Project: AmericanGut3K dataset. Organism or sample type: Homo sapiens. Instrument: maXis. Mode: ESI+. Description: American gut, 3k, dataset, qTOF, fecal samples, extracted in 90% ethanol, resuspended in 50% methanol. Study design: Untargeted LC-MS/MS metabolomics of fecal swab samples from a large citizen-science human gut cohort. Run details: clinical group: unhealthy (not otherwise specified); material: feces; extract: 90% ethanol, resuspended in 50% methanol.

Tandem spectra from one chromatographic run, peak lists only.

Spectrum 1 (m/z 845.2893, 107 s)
[77.0265, 8] [181.1193, 7] [195.0534, 4] [203.0516, 6] [228.1927, 9] [297.0919, 100] [298.0740, 7] [298.0968, 8] [412.8499, 5] [420.5087, 9] [421.1057, 4] [543.6127, 5] [569.7172, 6] [571.1920, 38] [571.3016, 7] [572.1952, 14] [573.1967, 6] [588.9935, 5] [605.0630, 5] [680.4019, 6] [703.5928, 10] [727.0447, 7] [728.5677, 5] [729.8959, 5] [749.3281, 4] [792.4319, 6] [842.2996, 5] [845.2999, 29]

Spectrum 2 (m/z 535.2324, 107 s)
[261.1348, 28] [262.1367, 7] [297.0425, 4] [297.0926, 100] [298.0971, 12]

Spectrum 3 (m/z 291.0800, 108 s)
[177.0473, 7] [231.0845, 11] [232.0901, 5] [289.0507, 5] [289.0894, 100]

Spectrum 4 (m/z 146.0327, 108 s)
[86.9735, 28] [113.0369, 55] [119.0002, 22] [126.0404, 100] [133.0107, 30] [133.0342, 31] [135.0451, 26] [136.9495, 35] [139.0118, 37] [142.0362, 28]

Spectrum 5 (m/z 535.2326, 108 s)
[261.1310, 14] [297.0919, 100] [298.0963, 14] [299.0937, 7]

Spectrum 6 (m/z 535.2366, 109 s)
[131.0859, 4] [261.1260, 23] [262.1357, 8] [291.0764, 4] [297.0932, 100] [297.1486, 5] [298.0984, 14] [300.1099, 5] [513.1488, 5]

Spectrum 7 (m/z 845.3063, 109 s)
[248.9794, 5] [297.0917, 100] [298.0960, 11] [299.0919, 5] [441.9425, 4] [487.3579, 4] [571.0344, 4] [571.1933, 25] [572.1934, 6] [622.0311, 7]

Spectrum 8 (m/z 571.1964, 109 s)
[164.0112, 5] [165.1687, 10] [216.9868, 6] [223.0609, 6] [261.1329, 13] [265.0027, 5] [273.1232, 7] [297.0915, 100] [298.0645, 9] [298.1005, 7] [351.0399, 7] [374.0465, 5] [385.1164, 6] [403.0846, 6] [410.0186, 9] [412.8786, 7] [442.0031, 7] [453.5343, 6] [456.9255, 6] [465.8883, 8] [495.1148, 5] [506.0423, 5] [526.2073, 5] [535.1185, 5] [561.6757, 7] [562.0938, 10] [569.1714, 5] [571.1957, 36]

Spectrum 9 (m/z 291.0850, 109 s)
[195.0524, 6] [207.0536, 5] [231.0845, 10] [289.0905, 100] [291.0848, 50]

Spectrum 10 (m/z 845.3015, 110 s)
[165.0580, 5] [196.0056, 6] [297.0929, 100] [299.1001, 6] [302.2411, 5] [334.2052, 5] [373.0926, 5] [435.2141, 4] [571.1829, 31] [573.2067, 8] [584.8270, 4] [610.3147, 4] [619.4735, 6] [628.0455, 6] [674.6495, 4] [725.9448, 5] [745.6904, 5] [757.8984, 5] [799.1236, 6] [827.8386, 6] [845.2935, 15]

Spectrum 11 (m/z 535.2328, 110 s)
[147.0450, 5] [195.0530, 4] [261.1295, 21] [262.1346, 4] [297.0917, 100] [298.0954, 13] [337.0208, 4] [461.1968, 5] [505.7845, 5] [532.7902, 4]

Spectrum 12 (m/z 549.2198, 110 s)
[103.0403, 8] [133.1014, 9] [193.0384, 6] [207.1295, 8] [223.0240, 9] [239.0999, 10] [261.1191, 6] [274.0293, 11] [275.1106, 7] [297.0900, 100] [298.0977, 24] [299.0970, 7] [317.2497, 10] [326.9300, 11] [331.1830, 7] [344.9417, 7] [372.1882, 8] [375.0233, 7] [394.9928, 6] [397.1303, 8] [405.0204, 6] [417.0013, 5] [433.9511, 8] [440.0456, 6] [450.5199, 6] [491.9407, 5] [531.9438, 6] [533.1046, 7]

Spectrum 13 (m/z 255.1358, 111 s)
[89.0596, 45] [90.0617, 7] [103.0365, 31] [105.0501, 12] [119.0729, 7] [120.0541, 10] [131.0683, 9] [132.0666, 14] [133.0846, 29] [134.0872, 36] [135.0901, 20] [148.0724, 13] [149.0703, 14] [151.0621, 8] [151.0996, 8] [156.0735, 8] [169.0223, 13] [171.9411, 9] [177.1086, 14] [178.1163, 6] [195.1234, 16] [201.9248, 12] [207.1220, 25] [208.1271, 27] [225.9921, 8] [236.1161, 9] [239.1460, 100] [239.2355, 8]

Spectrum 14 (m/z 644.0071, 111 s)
[210.0457, 6] [313.9883, 4] [314.9480, 4] [322.9794, 7] [336.9596, 5] [338.0669, 6] [413.1388, 4] [445.7562, 6] [461.1014, 8] [471.2316, 4] [499.0985, 4] [502.9420, 5] [549.0364, 7] [566.2046, 6] [567.9525, 4] [577.9511, 4] [579.8851, 5] [583.4065, 5] [583.9428, 5] [598.9579, 5] [602.0038, 8] [613.0110, 5] [621.0809, 4] [641.0186, 14] [641.5518, 8] [644.0131, 100]

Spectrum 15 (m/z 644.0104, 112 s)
[202.0898, 5] [225.0762, 4] [229.0959, 6] [252.9326, 4] [298.8208, 4] [310.7904, 4] [333.0354, 4] [352.2923, 6] [412.1023, 7] [414.1386, 4] [414.9478, 7] [431.8868, 4] [466.7232, 6] [484.8873, 6] [510.1565, 6] [522.9420, 6] [562.2356, 4] [577.9591, 4] [580.0999, 6] [598.8118, 4] [602.0272, 12] [603.4724, 7] [622.0831, 6] [630.1385, 5] [641.0097, 22] [644.0145, 100]

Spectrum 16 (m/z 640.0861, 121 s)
[134.0547, 7] [178.0472, 7] [181.1836, 9] [196.0611, 20] [218.0464, 13] [223.9973, 11] [231.1025, 6] [244.9921, 8] [267.8729, 6] [277.0490, 6] [313.0222, 6] [325.9064, 6] [329.0361, 7] [365.0158, 13] [383.0332, 32] [384.0421, 7] [402.0539, 11] [409.0071, 7] [427.0197, 12] [444.0253, 43] [444.9202, 7] [445.0338, 100] [446.0376, 22] [447.0424, 20] [452.1881, 8] [463.0472, 14] [464.0475, 11] [491.0729, 6]

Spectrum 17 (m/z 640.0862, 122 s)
[136.0351, 8] [151.9510, 8] [185.9994, 9] [196.0031, 9] [196.0662, 20] [205.9895, 10] [218.0384, 13] [221.9862, 8] [267.9941, 13] [330.0291, 9] [331.0601, 8] [383.0375, 24] [384.0310, 14] [389.0945, 8] [400.0279, 8] [402.0475, 8] [414.1617, 7] [425.0927, 8] [427.0164, 14] [427.9312, 10] [428.0244, 12] [443.0398, 15] [444.0223, 49] [445.0302, 100] [446.0376, 26] [448.0277, 12] [448.0949, 7] [463.0376, 16]

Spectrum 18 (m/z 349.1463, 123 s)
[116.0698, 11] [130.1013, 13] [138.0871, 7] [183.1042, 11] [186.0493, 11] [186.0977, 16] [188.0567, 7] [206.0839, 10] [207.0920, 15] [207.1166, 8] [224.0108, 10] [240.9592, 11] [253.0155, 8] [254.1323, 10] [262.1298, 8] [270.0539, 12] [273.0931, 7] [277.9814, 8] [301.0464, 7] [301.0930, 9] [307.1693, 11] [325.0186, 9] [328.0266, 9] [329.0841, 7] [330.0559, 9] [341.8698, 10] [347.2321, 12] [349.1486, 100]

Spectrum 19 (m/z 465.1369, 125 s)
[89.0626, 6] [112.0876, 6] [124.0380, 4] [143.0380, 8] [158.9129, 6] [161.0060, 5] [183.0790, 4] [227.0798, 5] [243.1203, 9] [263.0741, 5] [265.2955, 6] [267.0726, 7] [321.1040, 8] [335.0431, 5] [356.9374, 5] [362.8832, 5] [364.0598, 7] [369.2084, 5] [369.9806, 7] [370.1566, 8] [383.2641, 9] [411.7708, 4] [412.0115, 7] [448.1742, 6] [462.9305, 4] [463.1936, 5] [463.3028, 5] [465.1375, 100]

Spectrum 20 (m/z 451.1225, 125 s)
[97.0772, 5] [116.0781, 6] [147.0800, 6] [176.1087, 6] [193.0262, 5] [204.1063, 5] [240.0830, 8] [255.1110, 6] [267.0840, 7] [275.0023, 5] [280.1123, 6] [281.1505, 9] [283.0829, 4] [287.1611, 7] [325.0835, 5] [330.1255, 6] [331.1796, 18] [332.1706, 6] [356.1752, 7] [371.1541, 8] [374.1227, 7] [385.0023, 7] [391.0044, 5] [393.0871, 4] [407.1510, 5] [431.1347, 4] [448.1770, 8] [451.1222, 100]

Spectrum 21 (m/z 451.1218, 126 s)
[86.0945, 6] [126.1011, 9] [133.0996, 6] [155.0686, 6] [160.1126, 7] [225.0520, 8] [246.8951, 8] [271.8504, 6] [286.9897, 7] [289.1215, 8] [318.1193, 8] [322.1252, 7] [326.1559, 9] [327.2031, 7] [331.1125, 7] [331.1819, 11] [331.9771, 9] [346.1361, 7] [363.0337, 9] [369.1508, 7] [369.9934, 8] [371.1757, 6] [387.0959, 6] [393.1259, 9] [408.0491, 6] [412.0160, 7] [428.0187, 7] [451.1207, 100]

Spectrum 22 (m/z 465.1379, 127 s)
[111.1161, 6] [125.0604, 7] [137.0596, 6] [193.0540, 7] [215.9754, 6] [237.0751, 6] [239.0772, 5] [243.1205, 6] [246.1146, 8] [266.1069, 5] [270.1070, 6] [283.1507, 7] [303.1292, 8] [311.8578, 9] [325.0167, 6] [332.1146, 7] [348.1708, 6] [371.1669, 5] [372.3875, 7] [381.4020, 6] [392.8076, 6] [408.0778, 7] [414.1571, 5] [421.1601, 6] [433.0085, 8] [435.9782, 8] [445.1466, 8] [465.1357, 100]

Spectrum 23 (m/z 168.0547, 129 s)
[84.9584, 3] [102.9691, 1] [106.0261, 1] [108.0310, 1] [113.0359, 2] [114.9716, 1] [115.0039, 2] [121.0733, 1] [122.0398, 1] [126.0433, 19] [127.0046, 1] [127.0509, 2] [133.0143, 1] [135.0475, 1] [137.0131, 1] [139.0520, 17] [146.0388, 2] [147.0405, 1] [148.0024, 1] [148.0573, 13] [151.0222, 1] [151.0997, 2] [155.0481, 7] [163.0271, 3] [168.0542, 100]

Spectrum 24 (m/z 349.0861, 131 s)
[86.0950, 6] [103.0755, 5] [129.0692, 5] [140.9811, 5] [142.9339, 6] [149.9794, 6] [173.0085, 6] [173.1286, 5] [176.1043, 6] [177.0438, 9] [183.0791, 8] [191.0452, 5] [192.0240, 6] [199.1797, 6] [205.0205, 5] [207.0476, 5] [215.1280, 6] [232.1508, 6] [240.1607, 7] [265.0635, 9] [265.0880, 6] [288.7401, 5] [293.0738, 6] [306.1038, 6] [306.9238, 6] [328.1920, 5] [347.1676, 8] [349.0837, 100]

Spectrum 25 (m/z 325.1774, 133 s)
[85.0293, 33] [101.0578, 38] [103.0753, 33] [123.0533, 20] [133.0825, 21] [149.1332, 23] [167.0428, 28] [178.0515, 29] [192.9977, 32] [199.1275, 27] [207.0755, 21] [207.1165, 100] [208.0939, 29] [208.1153, 40] [237.0161, 21] [241.9998, 29] [247.1106, 24] [264.0915, 21] [267.2655, 21] [274.8257, 33] [288.0855, 23] [288.1179, 21] [292.1284, 28] [307.0748, 39] [313.0029, 38] [313.9805, 34] [319.8837, 30] [323.1529, 48]

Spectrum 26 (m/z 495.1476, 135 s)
[108.0568, 8] [124.0423, 8] [129.0302, 8] [173.0936, 10] [193.0289, 6] [197.0576, 7] [217.0612, 7] [238.1200, 8] [248.0951, 6] [254.0822, 7] [257.0944, 6] [260.8601, 6] [268.1439, 7] [274.1021, 6] [283.0922, 9] [289.0525, 8] [292.9840, 7] [336.9845, 7] [346.1551, 8] [375.2021, 10] [378.0865, 6] [419.1230, 6] [451.5074, 8] [453.1174, 6] [493.1319, 13] [493.1652, 19] [493.3531, 6] [495.1479, 100]

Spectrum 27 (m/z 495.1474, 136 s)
[122.0258, 4] [124.0504, 5] [145.0988, 3] [165.0663, 3] [176.1490, 3] [178.8918, 3] [183.0777, 4] [194.1315, 4] [195.0556, 5] [209.0578, 3] [217.1205, 4] [223.0718, 4] [280.1118, 3] [289.1064, 3] [331.1317, 4] [335.9798, 3] [339.0271, 6] [361.0094, 4] [369.1888, 3] [371.0952, 3] [375.1875, 12] [376.1003, 3] [381.1381, 3] [415.1851, 4] [416.2723, 3] [436.1124, 3] [493.1759, 5] [495.1482, 100]

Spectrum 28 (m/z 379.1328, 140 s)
[189.0437, 3] [207.0549, 3] [221.0705, 4] [233.0678, 3] [251.0811, 4] [277.0963, 9] [319.1354, 15] [320.1365, 4] [377.1421, 71] [379.1322, 100]

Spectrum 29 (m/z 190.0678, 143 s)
[109.0527, 4] [121.9674, 3] [122.0413, 4] [126.0465, 10] [139.0499, 15] [144.0447, 12] [147.9724, 3] [148.0568, 6] [159.0481, 5] [160.0589, 5] [161.0636, 63] [164.9824, 3] [166.9795, 5] [167.9771, 5] [168.0502, 5] [181.0347, 5] [190.0682, 100]

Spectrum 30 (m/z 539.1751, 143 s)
[97.8993, 4] [193.0768, 5] [210.9198, 4] [228.0943, 4] [231.0918, 5] [240.1400, 4] [258.1350, 5] [271.1532, 4] [297.2476, 4] [311.1016, 4] [314.1197, 4] [326.1133, 4] [331.0694, 4] [331.1664, 5] [331.9632, 5] [355.1216, 4] [367.1214, 4] [419.2234, 10] [420.2360, 4] [424.0749, 5] [439.2400, 6] [445.6525, 6] [483.0327, 5] [520.1235, 4] [521.3370, 6] [522.2351, 4] [537.2020, 5] [539.1744, 100]
